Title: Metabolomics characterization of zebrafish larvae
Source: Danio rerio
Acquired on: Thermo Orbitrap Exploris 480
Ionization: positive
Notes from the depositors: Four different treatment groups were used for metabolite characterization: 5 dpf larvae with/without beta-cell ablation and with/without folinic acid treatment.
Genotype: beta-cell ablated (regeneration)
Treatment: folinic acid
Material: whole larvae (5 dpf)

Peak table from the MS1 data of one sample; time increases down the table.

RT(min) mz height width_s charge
2.97 788.547 2.2e5 22 -
2.97 165.051 1.7e5 15 -
2.97 302.086 1.7e5 20 -
2.97 851.563 1.1e5 18 -
2.97 648.380 7.8e4 9 -
2.97 184.133 7.5e4 10 -
2.98 316.212 2.6e5 5 1
2.98 747.537 2.3e5 15 1
2.98 603.535 2.0e5 21 -
2.98 334.332 1.3e5 8 -
2.98 817.542 7.2e4 14 -
2.99 295.165 1.1e5 5 -
2.99 855.579 9.8e4 18 -
3.00 476.307 5.5e5 14 1
3.00 246.206 3.8e5 50 -
3.01 263.142 2.6e5 3 1
3.01 334.059 1.1e5 13 -
3.01 321.156 7.9e4 5 -
3.03 746.533 4.7e5 19 -
3.03 880.591 2.5e5 17 1
3.03 383.331 1.3e5 14 -
3.03 604.355 9.4e4 12 -
3.04 854.575 1.8e5 23 -
3.04 816.538 1.4e5 14 -
3.04 371.228 1.3e5 24 -
3.04 560.329 1.0e5 10 -
3.04 552.294 9.6e4 8 1
3.05 790.520 1.2e5 14 1
3.05 302.207 9.3e4 6 -
3.05 604.538 8.0e4 16 -
3.06 242.092 7.3e4 5 -
3.07 124.087 5.2e5 2 -
3.07 103.087 1.1e5 2 -
3.08 274.274 3.6e5 8 1
3.08 101.071 1.7e5 3 -
3.09 97.040 1.8e5 21 -
3.09 480.426 1.7e5 17 -
3.09 252.109 9.8e4 51 -
3.09 296.215 7.3e4 6 -
3.11 524.452 9.5e4 17 1
3.14 678.471 1.6e5 23 1
3.14 322.097 7.8e4 7 -
3.15 436.400 3.6e5 17 1
3.15 371.101 1.8e5 16 -
3.15 419.373 1.7e5 16 1
3.15 748.476 9.3e4 16 1
3.15 387.112 9.2e4 13 -
3.15 223.064 8.9e4 15 -
3.15 355.070 8.5e4 19 1
3.15 680.482 7.9e4 32 -
3.16 328.233 7.1e4 23 -
3.19 284.207 1.8e5 23 -
3.21 327.201 3.2e5 37 -
3.21 397.329 1.7e5 16 -
3.21 346.234 1.3e5 12 -
3.21 620.429 7.6e4 19 -
3.22 283.175 6.7e5 33 1
3.22 345.232 1.9e5 36 -
3.22 840.569 1.7e5 44 -
3.22 420.405 1.6e5 15 1
3.22 305.157 1.5e5 23 -
3.22 732.481 1.4e5 14 1
3.22 870.564 1.3e5 16 -
3.22 299.101 1.2e5 39 -
3.22 776.544 8.0e4 15 1
3.24 124.087 6.3e5 3 -
3.24 257.179 1.3e5 29 -
3.24 349.183 1.0e5 25 -
3.25 217.105 5.5e5 26 1
3.25 190.064 4.0e5 28 -
3.25 261.131 2.4e5 23 -
3.28 443.385 2.0e5 16 1
3.28 177.112 1.0e5 25 -
3.28 112.051 8.5e4 47 -
3.29 864.575 4.8e5 20 1
3.29 454.389 2.7e5 14 -
3.29 414.358 2.0e5 19 -
3.29 872.580 1.7e5 15 1
3.29 87.625 1.3e5 5 -
3.29 622.444 7.1e4 11 -
3.30 240.181 3.9e5 21 -
3.30 226.165 1.5e5 21 -
3.30 89.071 9.6e4 22 -
3.30 233.079 8.3e4 21 -
3.30 446.375 7.6e4 14 -
3.31 272.233 1.7e5 27 -
3.31 217.155 7.6e4 23 -
3.32 212.149 6.6e5 26 -
3.32 841.577 9.2e4 26 -
3.32 270.191 8.7e4 17 -
3.32 455.393 8.5e4 14 -
3.32 137.047 7.8e4 18 -
3.34 129.066 1.1e5 20 -
3.36 830.557 1.2e5 16 1
3.37 538.468 9.5e4 19 -
3.38 898.596 4.0e5 12 1
3.38 442.389 9.3e4 10 -
3.38 810.599 8.8e4 21 -
3.39 196.126 4.9e5 26 -
3.40 249.157 3.1e5 19 -
3.40 458.807 1.5e5 7 2
3.41 494.442 1.6e5 19 1
3.41 664.456 1.5e5 18 -
3.41 800.522 1.4e5 15 -
3.41 791.627 1.3e5 37 -
3.41 794.595 1.3e5 22 1
3.41 762.492 1.0e5 11 -
3.41 706.506 7.2e4 30 -
3.42 776.507 1.6e5 11 1
3.42 856.546 1.3e5 11 1
3.42 471.416 8.8e4 12 -
3.42 99.055 8.0e4 6 -
3.42 229.182 7.7e4 30 -
3.42 455.371 7.6e4 18 -
3.42 862.632 7.4e4 51 -
3.44 216.087 4.5e5 21 -
3.44 148.039 2.5e5 44 -
3.44 451.419 2.2e5 19 -
3.44 605.551 1.9e5 18 1
3.44 318.181 1.7e5 20 -
3.44 209.165 1.3e5 29 -
3.44 746.499 1.3e5 12 1
3.44 817.651 1.2e5 39 1
3.44 666.369 1.0e5 16 1
3.44 882.608 1.0e5 25 -
3.44 778.570 8.7e4 34 -
3.45 790.560 6.9e5 20 1
3.45 433.389 3.5e5 18 1
3.45 638.337 2.9e5 14 -
3.45 621.311 2.4e5 18 -
3.45 746.570 1.6e5 46 1
3.45 87.625 1.4e5 10 -
3.45 203.139 1.4e5 15 -
3.45 133.086 1.3e5 17 -
3.45 569.313 1.2e5 11 2
3.45 247.166 1.2e5 23 -
3.45 788.663 9.2e4 10 -
3.45 801.525 8.4e4 11 -
3.49 450.415 7.3e5 18 -
3.49 173.078 4.5e5 16 -
3.49 89.060 2.8e5 20 -
3.49 596.371 1.3e5 13 -
3.49 639.341 1.2e5 16 1
3.50 108.056 6.8e5 39 -
3.50 590.322 2.6e5 16 1
3.50 464.387 2.0e5 12 1
3.50 598.387 1.6e5 10 -
3.50 196.154 1.2e5 16 -
3.52 456.405 5.2e5 13 1
3.52 183.149 1.6e5 25 -
3.52 224.057 1.1e5 29 -
3.53 185.038 1.0e5 18 -
3.53 622.314 8.2e4 17 -
3.55 121.076 7.2e4 21 -
3.56 480.345 6.3e5 11 1
3.56 136.062 2.7e5 82 -
3.56 244.081 2.3e5 13 -
3.57 194.057 1.8e5 27 -
3.57 449.802 1.8e5 11 2
3.58 572.371 2.2e5 19 1
3.58 184.073 2.1e5 15 -
3.58 267.157 1.2e5 10 -
3.58 87.625 1.2e5 6 -
3.59 571.359 4.7e5 17 -
3.59 675.676 2.0e5 14 1
3.59 208.097 1.6e5 32 -
3.59 434.807 1.2e5 10 -
3.59 364.100 1.1e5 29 -
3.59 236.092 8.4e4 22 -
3.61 285.229 7.8e4 15 -
3.62 406.389 7.5e4 43 -
3.64 191.101 7.4e4 29 -
3.65 79.021 3.1e5 17 -
3.65 590.382 1.4e5 10 -
3.65 464.314 7.7e4 10 -
3.69 548.372 6.4e5 11 1
3.69 190.097 5.6e5 31 -
3.69 82.053 3.5e5 7 -
3.69 222.113 1.3e5 14 -
3.69 852.597 1.1e5 15 -
3.69 534.356 9.6e4 8 -
3.69 460.280 8.2e4 9 -
3.69 412.793 8.1e4 11 -
3.70 544.339 6.3e5 18 1
3.70 536.371 4.1e5 9 1
3.70 546.355 3.5e5 18 1
3.70 466.330 2.8e5 10 1
3.70 813.685 2.6e5 42 1
3.70 784.491 2.2e5 16 1
3.70 188.103 2.1e5 23 -
3.70 787.669 2.1e5 44 -
3.70 408.791 1.7e5 5 -
3.70 182.081 1.7e5 31 -
3.70 528.309 1.6e5 15 -
3.70 798.565 1.3e5 14 1
3.70 341.263 1.3e5 37 -
3.70 452.314 1.2e5 9 -
3.70 87.625 1.2e5 20 -
3.70 824.579 1.1e5 17 1
3.70 421.799 9.9e4 12 2
